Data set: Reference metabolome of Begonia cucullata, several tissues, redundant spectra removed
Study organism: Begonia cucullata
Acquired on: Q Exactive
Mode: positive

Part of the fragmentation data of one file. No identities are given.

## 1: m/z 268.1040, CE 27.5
      m/z abundance
 136.0618       100
 268.1040         8

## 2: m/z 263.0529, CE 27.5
      m/z abundance
  74.0603        14
  84.0449        16
 137.0794        19
 164.2144        14
 191.0689        16
 217.0352        20
 263.0543       100

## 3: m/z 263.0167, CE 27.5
      m/z abundance
  63.0337        14
  65.0650        12
 101.0087        17
 143.0187        25
 161.0293        24
 203.0394        21
 263.0171       100

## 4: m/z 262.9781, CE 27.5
      m/z abundance
 101.0088         5
 104.9926         5
 119.0193         6
 143.0195         9
 161.0298        10
 180.8946       100
 256.9662         5
 257.9673        10

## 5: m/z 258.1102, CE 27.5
      m/z abundance
  60.0816         7
  86.0971        17
 104.1074       100
 125.0001        22
 184.0735        10
 258.1104        21

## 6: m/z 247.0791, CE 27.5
      m/z abundance
  69.0707         3
  72.0815         8
  84.0450         2
  86.0971        44
 247.0791       100

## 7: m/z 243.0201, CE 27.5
      m/z abundance
 101.0089        26
 119.0192        36
 137.0295         5
 140.9882         6
 158.9990        18
 177.0096        77
 201.0093        15
 217.0410        13
 219.0201       100
 220.0215         6
 225.0084        11
 243.0199        55

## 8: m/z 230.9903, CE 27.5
      m/z abundance
  51.0163        43
  58.0089        53
 117.0935        46
 158.1348        47
 230.9914       100

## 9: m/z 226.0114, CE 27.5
      m/z abundance
  69.0706        51
  70.0740        53
 127.0391        54
 162.0550        37
 163.9149        29
 180.0664        46
 194.0815        48
 208.0605       100
 208.0971        32
 209.1290        31
 222.9884        30
 226.0110        81

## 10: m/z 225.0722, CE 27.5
      m/z abundance
  82.9984         7
 101.0089        60
 119.0193       100
 124.0245        11
 137.0296        13
 142.0350        58
 160.0459         8
 161.0295        36
 177.0097        12
 179.0403        35
 184.0458         9
 202.0563         5
 219.0195        10

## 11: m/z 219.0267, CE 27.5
      m/z abundance
  52.0098        12
  61.8997        12
 120.1373        12
 219.0264       100

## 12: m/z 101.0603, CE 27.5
      m/z abundance
  59.0501       100
 101.0602        34
